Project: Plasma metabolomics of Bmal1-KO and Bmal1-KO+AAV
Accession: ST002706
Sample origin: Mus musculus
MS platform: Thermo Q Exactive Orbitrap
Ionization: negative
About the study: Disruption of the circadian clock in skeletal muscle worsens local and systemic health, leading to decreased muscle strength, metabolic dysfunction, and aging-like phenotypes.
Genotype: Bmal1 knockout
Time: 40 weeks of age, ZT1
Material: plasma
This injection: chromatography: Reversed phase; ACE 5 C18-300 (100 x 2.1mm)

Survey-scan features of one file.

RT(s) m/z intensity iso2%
649 333.061 4.6e5 -
649 267.087 3.1e5 -
649 381.098 2.2e5 -
649 169.087 1.3e5 -
649 199.097 7.9e4 -
650 271.155 9.0e4 -
650 335.125 2.8e5 -
650 283.154 7.7e4 -
652 173.082 8.3e4 -
652 393.228 2.3e5 4
652 293.139 1.7e5 -
652 303.127 1.3e5 -
653 227.129 1.6e5 -
654 330.138 3.7e5 3
654 328.122 5.8e5 3
654 199.079 7.9e4 -
654 198.059 1.8e5 6
654 180.899 2.6e5 -
654 246.116 1.2e5 -
654 102.948 9.4e4 -
654 258.915 8.6e4 -
655 431.134 9.2e4 -
655 290.101 2.3e5 -
655 239.129 1.5e5 -
655 226.144 8.9e4 -
655 225.149 8.0e4 -
656 495.332 2.3e5 -
656 345.155 4.9e5 -
656 346.169 1.1e5 6
657 431.207 1.0e5 -
657 165.055 1.8e5 -
658 169.123 1.2e5 -
658 215.129 1.1e5 -
658 213.113 9.2e4 -
658 369.155 2.3e5 -
658 193.050 1.9e5 -
658 193.035 1.1e5 -
659 384.935 8.0e4 -
659 116.071 1.0e5 -
660 511.363 8.6e4 -
660 129.976 1.2e5 -
660 214.145 1.6e5 -
662 170.985 8.1e4 -
663 277.074 3.4e5 -
663 156.268 8.7e4 -
663 366.114 7.3e5 3
663 369.155 4.1e5 -
663 451.269 2.3e5 -
663 434.101 1.6e5 -
663 551.255 1.4e5 -
663 84.081 1.2e5 -
663 155.862 7.9e4 -
664 360.097 2.0e5 -
664 157.064 1.9e5 -
664 290.095 1.1e5 -
664 736.397 8.2e4 -
664 461.286 3.8e5 5
664 288.098 3.5e5 -
664 315.117 3.2e5 -
664 326.127 1.5e5 23
664 314.183 1.1e5 -
664 407.279 1.1e5 -
664 314.101 1.0e5 -
664 276.145 8.3e4 -
664 329.176 8.1e4 -
664 453.285 5.7e5 6
664 342.153 2.0e5 -
664 344.119 8.1e4 -
665 741.466 1.2e5 11
665 185.118 2.0e5 -
665 278.915 1.2e5 -
665 255.121 2.6e5 -
666 297.047 1.8e5 15
666 298.165 3.6e5 2
668 580.325 9.2e4 10
668 157.012 4.2e5 -
668 301.121 3.1e5 -
668 207.102 1.4e5 -
668 624.312 4.0e5 6
668 203.129 2.0e5 -
668 412.141 1.2e5 -
668 546.296 9.9e4 38
669 251.126 2.1e5 -
670 331.191 1.1e5 -
671 257.176 1.5e5 -
671 533.311 1.7e5 8
671 281.093 1.5e5 -
672 129.976 1.4e5 -
672 321.147 3.9e5 -
674 335.059 5.2e5 5
674 359.189 4.0e5 4
674 173.118 3.7e5 -
674 397.220 9.0e4 -
674 241.144 1.3e5 -
675 215.165 3.3e5 -
676 226.145 8.1e4 -
676 542.346 9.4e4 -
677 393.228 1.1e5 -
678 247.058 5.8e5 2
678 384.935 7.9e4 -
678 264.049 1.5e5 -
678 181.087 1.2e5 -
678 381.131 7.6e4 -
678 307.130 2.7e5 -
678 180.079 1.9e5 -
678 190.051 1.6e5 -
678 269.045 1.2e5 -
679 342.137 1.5e5 4
680 329.066 2.4e5 -
680 239.059 6.8e5 -
680 240.059 1.0e5 -
680 223.028 8.4e4 -
681 288.145 2.7e5 -
681 214.072 1.9e5 -
681 213.015 9.5e4 -
682 253.105 1.9e5 -
682 270.171 1.8e5 -
682 316.947 1.6e5 -
682 211.134 1.3e5 -
683 199.134 1.3e5 -
683 604.325 2.6e5 7
683 169.087 1.2e5 -
684 248.960 3.0e5 2
685 253.144 2.6e5 -
686 165.092 4.1e5 -
686 301.121 2.4e5 -
686 227.129 9.8e4 -
686 307.118 8.8e4 -
687 294.132 1.5e5 -
688 288.145 2.1e5 -
688 214.072 1.9e5 -
688 171.066 1.6e5 -
688 255.121 2.9e5 -
689 130.087 9.8e4 -
689 582.340 2.4e5 7
690 228.160 1.2e5 -
690 251.092 1.1e5 -
690 256.939 4.5e5 64
690 144.962 2.5e5 64
690 192.945 2.2e5 -
690 451.270 1.0e5 7
691 221.082 2.2e5 -
691 250.144 5.4e5 2
692 140.986 8.8e4 -
692 243.160 7.9e4 -
693 255.160 1.7e5 -
693 349.101 2.8e5 -
693 376.137 1.4e5 -
693 271.018 1.3e5 -
693 468.086 1.3e5 -
693 233.154 1.1e5 -
693 400.098 6.6e5 -
693 324.078 1.5e5 -
693 394.081 2.7e5 -
693 348.085 2.1e5 -
693 360.112 1.0e5 -
693 378.104 9.2e4 -
694 92.006 8.9e4 -
694 190.321 2.6e5 -
694 189.777 2.4e5 -
694 613.207 1.2e5 -
694 906.337 1.0e5 -
694 348.168 9.2e4 -
694 619.223 2.7e5 -
694 92.058 1.1e5 -
694 322.082 4.5e5 -
694 118.066 2.9e5 -
694 310.130 1.6e5 -
694 300.101 4.5e5 -
694 832.332 2.3e5 -
694 98.995 2.3e5 -
694 179.056 1.5e5 -
695 567.210 3.7e5 -
695 449.149 2.8e5 -
695 189.826 2.0e5 -
695 877.360 6.4e5 24
695 251.129 5.9e5 -
695 264.571 4.1e5 -
695 189.783 4.1e5 -
695 146.061 2.0e5 -
695 302.096 1.7e5 -
695 877.362 6.4e5 24
695 189.774 5.2e5 -
695 190.274 2.4e5 -
695 606.221 2.1e5 -
696 916.371 4.4e5 -
696 631.264 4.1e5 -
696 645.232 2.2e5 -
696 103.055 1.5e5 -
696 361.092 2.8e5 -
696 955.382 3.1e5 -
696 917.373 2.5e5 -
697 130.066 2.6e5 -
697 388.112 1.8e5 -
697 100.003 1.6e5 -
697 447.133 5.5e5 -
697 189.828 1.2e5 -
697 116.050 1.4e5 -
697 349.139 1.2e5 -
697 339.110 1.5e5 -
